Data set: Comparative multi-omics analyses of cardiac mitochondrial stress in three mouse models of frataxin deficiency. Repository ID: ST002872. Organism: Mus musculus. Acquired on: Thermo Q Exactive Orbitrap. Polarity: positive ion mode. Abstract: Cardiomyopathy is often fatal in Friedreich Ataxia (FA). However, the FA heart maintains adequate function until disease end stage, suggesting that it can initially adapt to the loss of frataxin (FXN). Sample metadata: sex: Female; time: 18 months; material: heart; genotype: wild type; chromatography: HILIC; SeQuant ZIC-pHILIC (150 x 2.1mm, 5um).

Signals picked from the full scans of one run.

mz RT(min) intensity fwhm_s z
348.070 3.02 4.7e4 18 -
148.060 3.02 4.0e4 81 -
168.077 3.04 6.3e4 37 -
272.185 3.04 5.0e4 60 -
94.065 3.04 3.4e4 26 -
234.149 3.04 3.2e4 31 -
162.112 3.07 3.4e5 22 1
176.139 3.07 9.8e4 25 -
101.107 3.07 7.9e4 17 -
296.170 3.07 4.1e4 27 -
229.155 3.07 3.5e4 61 -
157.108 3.13 3.4e4 122 -
190.107 3.15 1.4e5 44 -
140.070 3.15 3.5e4 16 -
122.547 3.18 6.0e4 16 -
145.097 3.22 4.3e4 171 -
446.259 3.24 6.9e4 34 -
218.970 3.24 3.5e4 14 -
114.070 3.24 3.2e4 67 -
123.050 3.26 9.4e4 5 -
123.048 3.26 5.3e4 28 -
211.119 3.28 6.9e4 31 -
146.060 3.28 4.2e4 74 -
102.034 3.28 3.3e4 9 -
184.003 3.28 3.3e4 122 -
123.050 3.30 1.4e5 6 -
340.047 3.30 7.3e4 35 -
279.159 3.30 3.4e4 157 -
256.175 3.33 3.6e4 41 -
360.033 3.35 1.3e5 31 -
382.015 3.35 6.6e4 30 -
339.055 3.37 1.4e5 30 -
416.373 3.37 4.9e4 108 -
75.100 3.37 3.4e4 164 -
198.011 3.39 7.9e4 34 -
196.993 3.39 4.4e4 139 -
146.073 3.39 4.1e4 23 -
271.151 3.39 3.8e4 80 -
160.133 3.39 3.6e4 34 -
214.091 3.39 3.5e4 157 -
433.004 3.39 3.3e4 84 -
182.190 3.39 3.2e4 126 -
124.052 3.41 2.6e5 26 -
146.075 3.41 6.5e4 6 -
186.076 3.41 3.5e4 57 -
119.060 3.43 1.4e5 24 -
79.041 3.43 4.0e4 27 -
140.143 3.43 3.2e4 30 -
315.178 3.45 6.3e4 18 -
140.070 3.45 3.9e4 14 -
612.182 3.45 3.1e4 34 -
179.081 3.45 3.1e4 135 -
123.064 3.48 4.1e4 22 -
239.149 3.48 3.6e4 28 -
308.279 3.50 4.4e4 178 -
180.065 3.50 3.7e4 163 -
166.051 3.50 3.1e4 22 -
164.082 3.52 2.7e5 23 -
328.223 3.52 5.7e4 44 -
336.311 3.52 3.3e4 118 -
146.076 3.54 8.3e4 21 -
125.062 3.54 7.5e4 23 -
205.097 3.54 7.2e4 36 -
123.063 3.54 6.4e4 15 -
204.087 3.54 5.1e4 32 -
154.061 3.54 4.4e4 168 -
154.050 3.56 1.8e5 28 -
181.097 3.56 3.9e4 168 -
123.060 3.58 2.6e5 24 -
123.061 3.58 1.0e5 23 -
220.064 3.58 9.2e4 32 -
136.039 3.58 4.9e4 70 -
182.009 3.58 4.0e4 163 -
270.279 3.58 3.6e4 178 -
83.063 3.60 4.5e4 49 -
537.166 3.60 3.4e4 122 -
98.060 3.60 3.3e4 155 -
172.040 3.63 2.0e5 25 -
154.086 3.63 6.3e4 34 -
104.016 3.63 4.3e4 26 -
147.079 3.63 4.2e4 19 -
133.076 3.65 3.3e4 117 -
150.058 3.67 3.1e5 25 1
202.180 3.67 1.7e5 30 1
177.066 3.67 1.4e5 27 -
156.102 3.67 5.3e4 116 -
175.048 3.69 1.1e5 25 -
299.140 3.69 3.1e4 9 -
96.044 3.71 3.6e5 25 -
195.117 3.71 5.6e4 25 -
170.092 3.71 4.6e4 34 -
140.070 3.73 3.7e4 14 -
167.093 3.76 1.3e5 25 -
222.097 3.76 1.0e5 22 -
280.169 3.78 3.1e4 24 -
208.118 3.80 1.3e5 29 -
148.097 3.82 2.2e5 27 -
186.995 3.82 1.6e5 69 -
402.233 3.82 9.8e4 40 -
550.629 3.82 5.5e4 137 -
192.123 3.82 5.0e4 33 -
150.091 3.84 2.3e5 26 -
154.097 3.84 1.1e5 29 -
126.128 3.84 1.0e5 25 -
351.001 3.84 4.8e4 71 -
140.070 3.84 3.5e4 13 -
141.102 3.86 6.2e4 43 -
252.144 3.91 3.9e4 39 -
222.116 3.95 1.4e5 27 -
134.071 3.95 4.6e4 167 -
124.052 3.95 3.1e4 14 -
220.133 3.97 1.8e5 33 -
122.547 3.97 5.9e4 9 -
250.093 4.02 2.5e5 25 -
193.108 4.02 1.1e5 25 -
164.092 4.04 4.1e5 22 -
259.129 4.04 8.1e4 18 -
140.070 4.04 3.6e4 10 -
221.138 4.04 3.4e4 132 -
307.150 4.06 6.6e4 44 -
305.215 4.06 5.5e4 44 -
165.925 4.08 4.8e4 75 -
222.185 4.10 6.7e4 42 -
153.090 4.10 3.9e4 115 -
304.212 4.13 3.5e5 46 -
258.170 4.13 2.5e5 59 1
165.095 4.13 3.3e4 20 -
323.145 4.15 8.6e4 30 -
271.166 4.15 4.1e4 104 -
140.070 4.15 3.9e4 8 -
140.082 4.21 8.8e4 34 -
202.969 4.21 3.1e4 40 -
140.070 4.26 4.9e4 43 -
268.998 4.30 1.7e5 69 -
284.972 4.30 4.0e4 92 -
188.092 4.32 2.3e5 26 -
206.102 4.34 1.5e5 25 -
128.071 4.41 1.9e5 47 -
174.149 4.41 1.1e5 29 -
173.129 4.41 4.3e4 30 -
212.149 4.41 3.9e4 26 -
176.084 4.41 3.5e4 33 -
231.143 4.41 3.2e4 140 -
358.207 4.43 1.5e5 35 -
225.029 4.43 1.0e5 168 -
208.170 4.43 5.9e4 22 -
176.085 4.45 3.1e4 26 -
144.982 4.47 3.4e5 26 -
254.117 4.47 1.1e5 27 1
232.118 4.47 8.9e4 26 -
208.118 4.49 1.8e5 21 -
146.980 4.49 1.6e5 19 -
164.143 4.49 1.2e5 36 -
183.074 4.49 1.0e5 18 -
219.145 4.49 6.7e4 21 -
386.238 4.52 5.0e4 34 -
206.150 4.52 4.2e4 21 -
104.992 4.54 3.2e5 101 -
80.948 4.54 7.8e4 83 -
215.125 4.54 4.3e4 95 -
393.298 4.54 3.9e4 112 -
268.152 4.54 3.4e4 26 -
82.945 4.54 3.2e4 61 -
250.009 4.56 5.8e4 22 -
161.092 4.58 2.2e5 19 -
252.109 4.58 1.6e5 23 -
134.075 4.60 4.7e4 10 -
142.086 4.65 2.2e5 19 -
200.139 4.65 6.9e4 19 -
134.076 4.67 9.2e4 8 -
117.113 4.67 3.3e4 110 -
146.019 4.69 1.5e5 91 -
120.102 4.69 5.0e4 15 -
172.119 4.69 4.1e4 17 -
138.091 4.73 3.8e4 100 -
328.212 4.75 5.8e4 21 -
210.112 4.75 5.2e4 32 -
212.059 4.75 3.9e4 18 -
305.151 4.77 7.0e4 12 -
206.118 4.80 1.9e5 21 -
164.092 4.80 1.5e5 18 -
171.138 4.82 1.2e5 412 -
134.077 4.82 1.0e5 12 -
118.123 4.82 9.7e4 24 -
236.113 4.82 5.2e4 17 -
341.174 4.84 2.8e5 14 1
178.107 4.84 5.1e4 22 -
266.138 4.86 3.0e5 20 1
346.222 4.86 6.1e4 24 -
293.170 4.86 3.3e4 15 -
186.128 4.90 5.7e4 41 -
83.058 4.90 4.8e4 166 -
194.154 4.92 6.5e4 24 -
199.144 4.92 6.4e4 23 -
273.074 4.92 4.4e4 22 -
208.087 4.95 9.3e4 14 -
268.038 4.95 6.3e4 27 -
495.133 4.95 5.7e4 17 -
173.081 4.97 3.1e5 29 -
290.196 4.97 1.3e5 23 -
